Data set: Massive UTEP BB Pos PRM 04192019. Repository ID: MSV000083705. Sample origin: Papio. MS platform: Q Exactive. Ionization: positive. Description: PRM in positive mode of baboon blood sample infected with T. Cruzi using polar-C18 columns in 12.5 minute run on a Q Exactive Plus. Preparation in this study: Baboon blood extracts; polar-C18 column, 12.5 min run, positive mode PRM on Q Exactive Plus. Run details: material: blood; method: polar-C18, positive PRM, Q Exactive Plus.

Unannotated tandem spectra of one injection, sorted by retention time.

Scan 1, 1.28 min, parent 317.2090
# m/z, I(rel)
50.903, 125
55.935, 143
84.045, 184
130.065, 219
174.827, 163
197.041, 143
234.963, 177
244.887, 184
245.021, 145
254.139, 212
266.873, 227
281.860, 849
293.860, 1000

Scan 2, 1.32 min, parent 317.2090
# m/z, I(rel)
54.025, 122
64.892, 120
72.008, 114
84.960, 178
87.997, 133
130.065, 238
196.102, 123
210.019, 143
244.884, 151
249.061, 195
266.873, 229
281.860, 755
293.861, 1000
299.869, 134

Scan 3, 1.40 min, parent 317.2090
# m/z, I(rel)
50.053, 142
81.994, 144
84.081, 326
84.960, 142
128.071, 193
152.081, 245
190.123, 185
194.907, 154
236.129, 216
244.883, 207
254.137, 283
266.874, 162
281.862, 511
293.861, 1000

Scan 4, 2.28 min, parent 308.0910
# m/z, I(rel)
70.033, 1000
86.096, 313
135.913, 249
150.028, 242
217.106, 241

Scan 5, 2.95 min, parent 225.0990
# m/z, I(rel)
67.055, 105
125.015, 728
126.019, 902
127.012, 228
154.073, 59
155.081, 69
164.034, 120
179.061, 67
180.065, 492
181.059, 89
190.050, 90
207.077, 84
208.060, 1000
209.054, 203

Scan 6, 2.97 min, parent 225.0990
# m/z, I(rel)
67.055, 84
125.015, 646
126.019, 844
127.012, 103
152.034, 50
155.081, 57
164.034, 107
166.013, 52
179.062, 68
180.065, 462
190.050, 82
207.076, 73
208.060, 1000
209.054, 131

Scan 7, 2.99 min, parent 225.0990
# m/z, I(rel)
67.055, 96
125.015, 631
126.019, 797
127.012, 113
155.081, 67
164.034, 115
166.013, 49
179.062, 62
180.065, 448
181.059, 55
190.049, 99
207.076, 66
208.060, 1000
209.054, 122

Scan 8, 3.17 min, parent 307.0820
# m/z, I(rel)
67.055, 51
70.066, 43
137.046, 345
184.073, 59
191.093, 49
192.098, 42
261.168, 116
288.159, 210
289.162, 1000

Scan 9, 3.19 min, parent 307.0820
# m/z, I(rel)
70.078, 72
137.046, 246
192.098, 69
261.168, 117
288.160, 106
289.162, 1000

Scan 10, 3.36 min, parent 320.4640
# m/z, I(rel)
86.097, 60
137.046, 145
205.109, 54
274.180, 156
302.142, 50
302.175, 1000
303.120, 118
303.179, 105

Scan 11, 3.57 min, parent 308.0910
# m/z, I(rel)
72.081, 140
120.081, 137
131.843, 82
131.973, 98
137.046, 1000
151.075, 75
154.047, 161
188.980, 79
190.121, 80
194.117, 85
218.154, 175
262.179, 164
290.146, 113
290.174, 961

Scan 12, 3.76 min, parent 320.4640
# m/z, I(rel)
72.045, 106
120.081, 77
128.107, 1000

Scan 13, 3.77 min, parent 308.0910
# m/z, I(rel)
70.033, 46
86.097, 47
106.065, 52
120.081, 99
165.079, 113
178.086, 45
246.184, 87
262.180, 137
290.175, 1000

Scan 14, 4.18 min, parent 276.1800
# m/z, I(rel)
80.945, 122
91.054, 70
95.086, 48
98.956, 53
116.966, 303
119.085, 75
154.982, 51
165.002, 52
223.043, 106
235.044, 111
235.091, 105
241.054, 201
253.055, 1000
254.057, 63

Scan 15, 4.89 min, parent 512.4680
# m/z, I(rel)
131.000, 142
143.000, 78
170.995, 89
172.075, 91
174.990, 194
185.010, 154
189.006, 252
203.020, 71
283.063, 169
284.066, 202
285.063, 1000
326.092, 103
477.237, 202
495.248, 123

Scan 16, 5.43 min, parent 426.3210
# m/z, I(rel)
59.050, 979
67.055, 602
69.071, 505
69.989, 461
70.066, 517
81.071, 517
86.097, 851
91.055, 701
93.070, 643
95.085, 595
104.107, 828
184.073, 1000
367.208, 610
426.315, 917

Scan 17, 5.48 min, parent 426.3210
# m/z, I(rel)
51.913, 409
67.055, 485
74.022, 397
79.055, 706
81.070, 901
86.097, 593
89.060, 421
104.107, 539
105.070, 644
140.068, 1000
184.074, 594
280.167, 547
325.396, 431
396.155, 452

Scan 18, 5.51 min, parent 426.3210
# m/z, I(rel)
59.050, 904
79.055, 784
81.034, 488
81.071, 877
86.097, 1000
89.060, 709
91.054, 482
113.006, 505
135.115, 439
146.060, 719
163.112, 583
184.072, 562
328.818, 460
353.911, 474

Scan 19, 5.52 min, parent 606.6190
# m/z, I(rel)
104.107, 169
184.074, 163
301.107, 44
395.224, 319
413.237, 870
431.247, 1000
436.252, 113
449.257, 724
454.262, 96
472.276, 120
589.269, 234

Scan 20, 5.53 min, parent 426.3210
# m/z, I(rel)
59.050, 976
67.055, 609
69.070, 651
79.055, 701
89.060, 691
91.054, 625
93.070, 577
95.086, 561
101.060, 573
104.107, 709
105.069, 829
184.073, 1000
285.999, 481
355.264, 518

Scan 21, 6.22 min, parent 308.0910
# m/z, I(rel)
55.055, 335
67.055, 449
70.035, 1000
71.086, 290
79.055, 451
81.070, 436
93.070, 332
95.086, 402
101.059, 295
105.070, 304
107.086, 410
163.169, 317
276.203, 393
305.841, 294

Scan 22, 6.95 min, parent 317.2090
# m/z, I(rel)
55.055, 45
57.070, 63
69.070, 35
71.086, 55
81.070, 41
91.054, 43
93.070, 34
95.086, 55
105.070, 57
119.085, 59
121.065, 35
123.117, 30
299.200, 46
317.210, 1000

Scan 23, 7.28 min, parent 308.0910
# m/z, I(rel)
55.055, 439
57.071, 416
67.055, 431
69.070, 338
70.039, 467
81.070, 1000
95.086, 996
196.060, 290
220.905, 269
276.205, 353

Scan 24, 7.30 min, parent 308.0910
# m/z, I(rel)
55.018, 259
55.055, 425
67.055, 434
69.070, 381
70.036, 1000
81.070, 618
93.070, 316
95.086, 670
109.101, 292
120.923, 325
121.101, 314

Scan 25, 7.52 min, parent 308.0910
# m/z, I(rel)
55.055, 610
57.071, 628
67.055, 988
79.055, 414
81.070, 1000
104.107, 503
163.108, 449
184.074, 828

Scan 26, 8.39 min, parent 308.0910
# m/z, I(rel)
55.055, 322
57.071, 232
67.055, 573
69.070, 552
70.035, 175
81.070, 1000
83.086, 358
95.086, 737
97.102, 229
109.101, 328
121.101, 186
123.117, 205
273.258, 219
291.268, 389

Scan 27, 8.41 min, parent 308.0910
# m/z, I(rel)
55.055, 375
67.055, 721
69.070, 456
70.036, 210
79.055, 184
81.070, 1000
83.086, 416
93.070, 109
95.086, 936
97.101, 263
109.101, 439
123.117, 300
273.257, 197
291.266, 394

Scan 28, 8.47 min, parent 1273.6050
# m/z, I(rel)
102.092, 54
104.107, 137
125.000, 228
146.981, 176
184.073, 1000
780.547, 169
782.559, 45

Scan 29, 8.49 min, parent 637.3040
# m/z, I(rel)
57.071, 490
59.050, 119
83.050, 697
86.097, 347
89.060, 151
91.054, 163
125.000, 235
147.117, 504
184.073, 1000
337.023, 682
393.085, 186
525.180, 193
581.242, 959
637.304, 364

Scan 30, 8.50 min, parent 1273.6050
# m/z, I(rel)
104.107, 142
124.999, 292
146.981, 243
184.073, 1000
185.076, 40
780.549, 169
781.549, 55
782.564, 54
832.582, 47
1072.554, 41
1130.010, 136
1130.263, 47

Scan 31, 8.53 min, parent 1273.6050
# m/z, I(rel)
125.000, 157
146.981, 91
147.117, 102
184.073, 440
239.047, 46
337.022, 346
393.086, 135
469.118, 124
525.178, 141
581.242, 497
637.305, 1000
780.552, 82
1132.515, 45

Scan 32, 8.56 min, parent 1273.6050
# m/z, I(rel)
95.130, 44
104.107, 177
125.000, 231
125.850, 43
146.981, 86
184.073, 1000
202.987, 49
355.654, 43
396.942, 45
637.305, 175
780.541, 84
1132.516, 68
1132.746, 85

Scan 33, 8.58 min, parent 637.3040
# m/z, I(rel)
57.071, 406
59.050, 123
83.050, 604
86.097, 262
89.060, 160
125.000, 171
147.117, 463
184.073, 774
239.046, 124
337.023, 706
393.086, 221
525.180, 214
581.242, 1000
637.305, 381

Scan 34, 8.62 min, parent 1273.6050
# m/z, I(rel)
98.984, 44
104.107, 161
125.000, 298
146.982, 186
184.073, 1000
213.908, 43
393.368, 41
780.548, 85
832.580, 81
833.589, 56
874.605, 47
1132.928, 104
1133.171, 83

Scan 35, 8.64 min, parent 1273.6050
# m/z, I(rel)
98.984, 49
104.107, 87
125.000, 296
146.982, 212
149.982, 44
184.073, 1000
780.550, 73
782.557, 63
832.584, 59
833.583, 59
1123.980, 48
1133.519, 132
1133.736, 61
1202.615, 47

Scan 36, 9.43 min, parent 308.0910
# m/z, I(rel)
55.055, 564
57.071, 496
67.055, 378
70.037, 1000
81.070, 674
95.086, 453
109.102, 449
133.934, 325
151.848, 329
174.880, 369
184.074, 526
196.061, 413
225.980, 345

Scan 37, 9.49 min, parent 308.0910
# m/z, I(rel)
67.055, 658
70.034, 565
70.037, 1000
81.070, 820
122.929, 472
184.073, 718
196.060, 748

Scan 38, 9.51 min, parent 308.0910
# m/z, I(rel)
50.981, 331
51.901, 308
57.070, 356
59.050, 426
69.070, 513
70.035, 1000
70.038, 502
81.070, 797
95.086, 786
184.072, 422

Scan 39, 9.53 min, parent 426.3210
# m/z, I(rel)
50.072, 257
57.071, 295
71.086, 516
86.097, 303
86.878, 258
138.127, 295
156.099, 255
184.074, 1000
184.133, 343
408.388, 769

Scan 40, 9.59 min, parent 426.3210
# m/z, I(rel)
57.071, 834
65.014, 507
89.060, 583
101.060, 450
126.059, 471
184.074, 988
184.133, 884
382.418, 494
408.382, 1000

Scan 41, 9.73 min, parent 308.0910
# m/z, I(rel)
57.071, 275
70.036, 1000
95.087, 253
165.991, 282

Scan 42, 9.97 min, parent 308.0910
# m/z, I(rel)
70.037, 1000
95.086, 357
101.060, 708
178.840, 194
238.103, 173
239.031, 163

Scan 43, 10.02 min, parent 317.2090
# m/z, I(rel)
50.038, 850
67.020, 846
80.873, 887
80.948, 894
224.179, 889
253.945, 778
285.053, 1000
288.208, 805

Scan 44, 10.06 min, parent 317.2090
# m/z, I(rel)
67.923, 702
199.036, 1000
245.310, 824

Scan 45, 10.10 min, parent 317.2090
# m/z, I(rel)
55.899, 529
64.086, 615
80.948, 1000
85.109, 596
144.906, 567
155.070, 571
239.779, 685

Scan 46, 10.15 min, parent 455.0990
# m/z, I(rel)
57.071, 47
125.970, 42
187.036, 1000
188.039, 501
436.412, 62

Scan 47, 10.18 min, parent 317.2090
# m/z, I(rel)
80.948, 1000
154.064, 569
179.128, 573
302.156, 607

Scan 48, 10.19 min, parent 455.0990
# m/z, I(rel)
57.071, 73
59.056, 41
69.070, 45
89.061, 40
91.933, 47
184.132, 90
187.036, 1000
188.039, 542
335.230, 53
436.414, 68
437.417, 61

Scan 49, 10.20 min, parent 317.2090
# m/z, I(rel)
80.948, 1000
119.936, 432

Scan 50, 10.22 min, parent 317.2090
# m/z, I(rel)
87.949, 1000
100.091, 884

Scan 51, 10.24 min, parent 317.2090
# m/z, I(rel)
69.046, 999
80.948, 1000
111.883, 778
135.917, 763
181.111, 920

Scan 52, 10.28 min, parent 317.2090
# m/z, I(rel)
88.915, 955
130.990, 830
136.087, 1000
217.209, 857

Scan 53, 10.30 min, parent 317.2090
# m/z, I(rel)
80.948, 1000
88.094, 480
178.885, 453

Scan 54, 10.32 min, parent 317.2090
# m/z, I(rel)
80.948, 1000
270.074, 762
281.918, 979
291.945, 854

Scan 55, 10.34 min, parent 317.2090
# m/z, I(rel)
80.948, 1000
119.932, 254
187.027, 266
203.990, 252
284.157, 265

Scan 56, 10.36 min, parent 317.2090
# m/z, I(rel)
62.973, 649
80.948, 1000
100.065, 721
110.086, 629
181.936, 603
301.679, 592

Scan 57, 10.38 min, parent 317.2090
# m/z, I(rel)
51.005, 233
59.067, 279
80.948, 1000
123.003, 290
155.860, 263
292.184, 283
310.302, 241

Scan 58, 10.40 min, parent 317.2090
# m/z, I(rel)
80.948, 1000
84.071, 567
89.942, 630
180.862, 603
205.056, 691

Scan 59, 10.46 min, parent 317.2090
# m/z, I(rel)
55.963, 857
109.076, 1000

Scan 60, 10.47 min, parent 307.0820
# m/z, I(rel)
50.995, 555
70.081, 900
70.084, 1000
81.071, 464
95.086, 681

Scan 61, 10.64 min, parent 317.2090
# m/z, I(rel)
80.948, 1000
105.070, 769

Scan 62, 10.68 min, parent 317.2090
# m/z, I(rel)
80.949, 1000
81.070, 742
119.019, 675
277.700, 664

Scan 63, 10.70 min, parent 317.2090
# m/z, I(rel)
80.948, 1000
100.000, 583
101.891, 559
157.997, 528
209.201, 597
245.308, 624
248.266, 494
263.998, 616

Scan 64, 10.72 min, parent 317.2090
# m/z, I(rel)
80.948, 1000
86.964, 843
101.911, 727
138.837, 846
146.011, 727
177.971, 684
206.126, 785
252.974, 800

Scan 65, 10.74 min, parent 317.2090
# m/z, I(rel)
124.085, 1000

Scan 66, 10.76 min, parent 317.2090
# m/z, I(rel)
77.007, 678
80.949, 1000
158.197, 736
218.978, 708
309.280, 730

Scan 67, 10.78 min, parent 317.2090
# m/z, I(rel)
80.948, 1000
107.871, 423
117.070, 442
144.075, 465
178.172, 452
228.958, 466
230.997, 462
309.275, 474

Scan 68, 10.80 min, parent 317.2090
# m/z, I(rel)
80.948, 1000
122.106, 471

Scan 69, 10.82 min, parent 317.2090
# m/z, I(rel)
71.092, 840
236.291, 1000

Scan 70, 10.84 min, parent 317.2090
# m/z, I(rel)
61.910, 747
80.948, 1000
95.086, 864
103.109, 713
109.075, 747
262.083, 800

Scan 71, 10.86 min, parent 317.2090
# m/z, I(rel)
71.953, 531
80.948, 1000
133.963, 630
172.020, 571
262.084, 695

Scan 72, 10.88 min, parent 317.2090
# m/z, I(rel)
80.948, 1000
210.225, 832
291.003, 988

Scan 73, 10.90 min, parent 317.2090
# m/z, I(rel)
80.948, 1000
129.886, 989
131.068, 889

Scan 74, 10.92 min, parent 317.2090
# m/z, I(rel)
71.038, 482
74.013, 435
80.948, 1000

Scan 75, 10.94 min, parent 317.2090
# m/z, I(rel)
80.948, 1000
82.952, 246
103.029, 262
135.977, 293
234.052, 274
273.059, 263

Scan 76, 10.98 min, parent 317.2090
# m/z, I(rel)
80.948, 1000
281.098, 412

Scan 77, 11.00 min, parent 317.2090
# m/z, I(rel)
275.719, 1000

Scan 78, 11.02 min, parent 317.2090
# m/z, I(rel)
80.948, 1000
113.060, 506
174.197, 530

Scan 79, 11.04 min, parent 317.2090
# m/z, I(rel)
74.043, 539
80.948, 1000

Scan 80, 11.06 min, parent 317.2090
# m/z, I(rel)
76.007, 533
80.948, 1000
150.912, 672

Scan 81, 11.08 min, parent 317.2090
# m/z, I(rel)
79.055, 970
80.948, 1000
204.811, 842

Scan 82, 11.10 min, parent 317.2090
# m/z, I(rel)
80.948, 613
107.898, 693
155.069, 1000

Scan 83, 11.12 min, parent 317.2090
# m/z, I(rel)
52.941, 677
57.070, 1000
73.011, 718
160.027, 817
210.961, 746
245.906, 978
296.005, 792
304.070, 885

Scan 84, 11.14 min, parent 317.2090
# m/z, I(rel)
163.989, 1000

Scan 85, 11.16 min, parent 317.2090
# m/z, I(rel)
80.948, 1000
181.886, 740
254.748, 849

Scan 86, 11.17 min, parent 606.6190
# m/z, I(rel)
57.071, 502
68.081, 49
81.936, 54
82.981, 54
112.092, 49
251.045, 87
327.078, 1000
383.141, 673
439.204, 464
495.264, 653
523.746, 53
548.694, 61
551.330, 563

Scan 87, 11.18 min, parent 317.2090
# m/z, I(rel)
55.037, 741
63.085, 642
80.948, 1000
93.931, 654
95.937, 659
113.060, 802

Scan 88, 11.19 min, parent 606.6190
# m/z, I(rel)
57.071, 441
251.046, 136
327.077, 1000
383.140, 624
439.202, 343
495.265, 772
551.328, 454

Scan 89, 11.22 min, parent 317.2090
# m/z, I(rel)
236.958, 1000

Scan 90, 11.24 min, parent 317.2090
# m/z, I(rel)
170.844, 880
173.190, 857
256.861, 888
277.795, 1000

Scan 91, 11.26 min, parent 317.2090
# m/z, I(rel)
80.948, 1000
276.981, 951
